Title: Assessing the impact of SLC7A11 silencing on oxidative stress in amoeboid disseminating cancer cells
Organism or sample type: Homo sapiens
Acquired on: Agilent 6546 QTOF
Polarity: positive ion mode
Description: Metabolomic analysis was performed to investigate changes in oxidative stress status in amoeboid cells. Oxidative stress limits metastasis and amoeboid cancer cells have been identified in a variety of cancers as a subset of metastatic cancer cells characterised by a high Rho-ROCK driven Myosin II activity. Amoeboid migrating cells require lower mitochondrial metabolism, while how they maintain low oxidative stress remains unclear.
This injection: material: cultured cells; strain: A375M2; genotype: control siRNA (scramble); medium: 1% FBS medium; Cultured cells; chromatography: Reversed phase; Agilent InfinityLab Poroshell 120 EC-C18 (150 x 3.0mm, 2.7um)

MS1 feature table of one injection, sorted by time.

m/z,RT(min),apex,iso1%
198.962,0.96,1.3e4,-
1122.727,0.96,6.0e3,-
159.963,0.96,5.6e3,-
1292.674,0.97,9.1e3,-
1308.643,0.97,5.9e3,-
356.892,0.99,9.2e3,-
596.821,0.99,4.6e3,-
603.788,0.99,4.6e3,-
1490.616,0.99,4.5e3,-
946.765,1.02,6.5e3,-
1138.692,1.04,7.1e3,-
1154.660,1.06,5.6e3,-
946.778,1.06,4.9e3,-
978.690,1.07,6.2e3,24
984.710,1.09,5.5e3,-
764.786,1.11,2.1e4,12
962.730,1.11,8.9e3,-
419.086,1.12,7.6e3,-
1276.718,1.12,4.8e3,-
978.696,1.14,6.5e3,23
1094.732,1.14,5.7e3,-
396.895,1.19,2.0e4,-
786.767,1.19,1.1e4,-
594.840,1.19,9.4e3,-
427.826,1.19,5.4e3,-
1160.677,1.19,4.6e3,-
123.055,1.24,4.8e3,-
1154.674,1.27,4.7e3,-
200.900,1.29,5.7e3,-
1116.714,1.32,5.6e3,-
1000.686,1.32,4.7e3,-
198.962,1.34,9.4e3,-
984.711,1.34,5.5e3,-
216.922,1.34,4.6e3,-
770.809,1.36,6.6e3,-
792.783,1.36,4.6e3,-
1138.693,1.39,4.7e3,-
196.916,1.41,1.6e4,-
414.854,1.42,4.8e3,-
409.853,1.46,4.7e3,-
610.806,1.49,1.6e4,-
802.733,1.49,8.5e3,-
594.839,1.49,8.1e3,-
201.101,1.51,8.9e3,-
808.747,1.51,6.5e3,-
902.809,1.51,5.0e3,-
198.917,1.54,7.1e3,-
984.715,1.54,6.2e3,-
1000.675,1.54,4.9e3,-
824.714,1.56,6.1e3,-
214.927,1.57,2.1e4,-
788.748,1.59,4.5e3,-
202.924,1.61,1.7e4,-
216.921,1.61,5.7e3,-
596.824,1.61,4.8e3,-
418.878,1.62,9.2e3,-
818.699,1.62,4.8e3,-
197.911,1.66,4.7e3,-
824.713,1.69,5.4e3,-
313.884,1.69,4.7e3,-
196.916,1.71,1.6e4,-
218.910,1.71,8.3e3,-
418.867,1.71,5.8e3,-
197.923,1.77,7.4e3,-
808.761,1.79,4.8e3,-
632.787,1.81,8.9e3,-
394.851,1.82,8.0e3,-
236.909,1.84,4.9e3,-
226.896,1.94,4.5e3,-
212.879,1.96,8.3e3,-
200.928,1.97,1.2e4,-
846.696,2.02,4.5e3,-
242.916,2.06,8.5e3,-
396.897,2.06,8.0e3,-
923.018,2.06,4.9e3,-
434.844,2.07,1.9e4,-
824.721,2.07,5.6e3,-
418.877,2.09,1.2e4,-
626.770,2.09,1.0e4,-
642.737,2.09,6.1e3,-
612.782,2.11,5.0e3,-
510.825,2.11,4.7e3,-
764.791,2.12,5.9e3,-
198.962,2.12,5.7e3,-
818.703,2.12,5.6e3,-
224.905,2.14,5.0e3,-
846.700,2.16,5.2e3,-
340.842,2.16,4.7e3,-
406.853,2.19,9.9e3,-
654.769,2.19,5.1e3,-
258.881,2.21,8.2e3,-
340.846,2.21,6.0e3,-
230.889,2.24,1.4e4,-
456.826,2.24,1.2e4,-
450.810,2.24,1.1e4,-
375.906,2.29,4.6e3,-
440.860,2.31,6.6e3,-
818.698,2.31,4.6e3,-
225.902,2.32,6.2e3,-
380.868,2.34,4.9e3,-
376.905,2.34,4.7e3,-
118.927,2.36,9.7e3,-
126.936,2.37,1.1e4,-
218.889,2.37,1.0e4,-
410.817,2.37,1.0e4,-
396.885,2.37,8.1e3,-
648.753,2.37,6.6e3,-
420.855,2.37,6.0e3,-
321.872,2.37,5.3e3,-
298.869,2.39,1.7e4,-
444.799,2.41,7.7e3,-
414.848,2.41,5.9e3,-
214.927,2.42,2.2e4,-
224.886,2.42,7.2e3,-
413.849,2.42,5.1e3,-
840.681,2.42,4.5e3,-
278.906,2.44,9.5e3,-
233.891,2.44,8.2e3,-
352.338,2.44,5.4e3,-
226.897,2.46,6.0e3,-
264.898,2.46,4.5e3,-
572.860,2.47,4.7e3,-
304.886,2.49,7.6e3,-
174.877,2.49,5.0e3,-
670.736,2.49,4.6e3,-
802.733,2.52,6.6e3,-
824.722,2.52,4.9e3,-
594.831,2.52,4.9e3,-
117.931,2.54,1.6e4,-
396.898,2.54,7.7e3,-
314.878,2.54,6.3e3,-
642.746,2.54,4.8e3,-
271.916,2.56,5.8e3,-
198.962,2.56,5.0e3,-
326.868,2.56,4.8e3,-
246.934,2.57,1.6e4,-
959.961,2.57,8.0e3,28
764.790,2.61,5.7e3,-
214.927,2.62,2.2e4,-
228.923,2.62,5.5e3,-
252.864,2.64,6.8e3,-
394.842,2.64,5.8e3,-
302.891,2.66,1.2e4,-
236.909,2.66,5.9e3,-
320.852,2.66,5.7e3,-
218.185,2.69,6.0e3,-
109.943,2.71,1.4e4,-
414.848,2.71,7.4e3,-
206.929,2.71,5.3e3,-
574.835,2.71,4.6e3,-
282.892,2.72,1.5e4,23
118.947,2.72,1.2e4,-
610.786,2.72,5.1e3,-
100.963,2.74,1.9e4,-
217.913,2.74,5.9e3,-
258.917,2.74,5.3e3,-
190.934,2.74,4.9e3,-
316.880,2.74,4.9e3,-
143.969,2.76,7.5e3,-
124.961,2.76,6.0e3,-
574.826,2.76,5.8e3,41
336.896,2.76,4.6e3,-
398.870,2.77,1.1e4,-
397.873,2.77,9.9e3,-
243.912,2.77,5.2e3,-
338.883,2.77,5.0e3,-
268.923,2.77,4.9e3,-
309.939,2.77,4.6e3,-
220.922,2.79,1.1e4,-
418.853,2.79,8.8e3,-
572.836,2.79,8.4e3,-
210.425,2.79,6.7e3,-
594.811,2.79,6.4e3,-
104.940,2.79,6.2e3,-
259.898,2.79,4.6e3,-
182.927,2.81,1.6e4,-
189.935,2.81,1.2e4,41
111.459,2.81,1.0e4,-
297.907,2.81,9.8e3,37
210.923,2.81,9.4e3,-
464.847,2.81,8.9e3,46
288.897,2.81,8.8e3,-
221.956,2.81,8.3e3,-
344.097,2.81,6.9e3,30
418.838,2.81,5.0e3,43
266.927,2.82,1.8e4,-
120.953,2.82,1.4e4,-
396.886,2.82,1.2e4,-
130.949,2.82,1.1e4,-
308.891,2.82,1.0e4,54
309.888,2.82,7.4e3,-
162.919,2.82,7.2e3,-
378.863,2.82,6.5e3,-
298.903,2.82,6.4e3,-
115.956,2.82,6.3e3,-
201.420,2.82,4.6e3,-
216.950,2.84,7.9e3,-
594.805,2.84,6.7e3,-
102.951,2.84,5.4e3,-
202.911,2.84,5.2e3,-
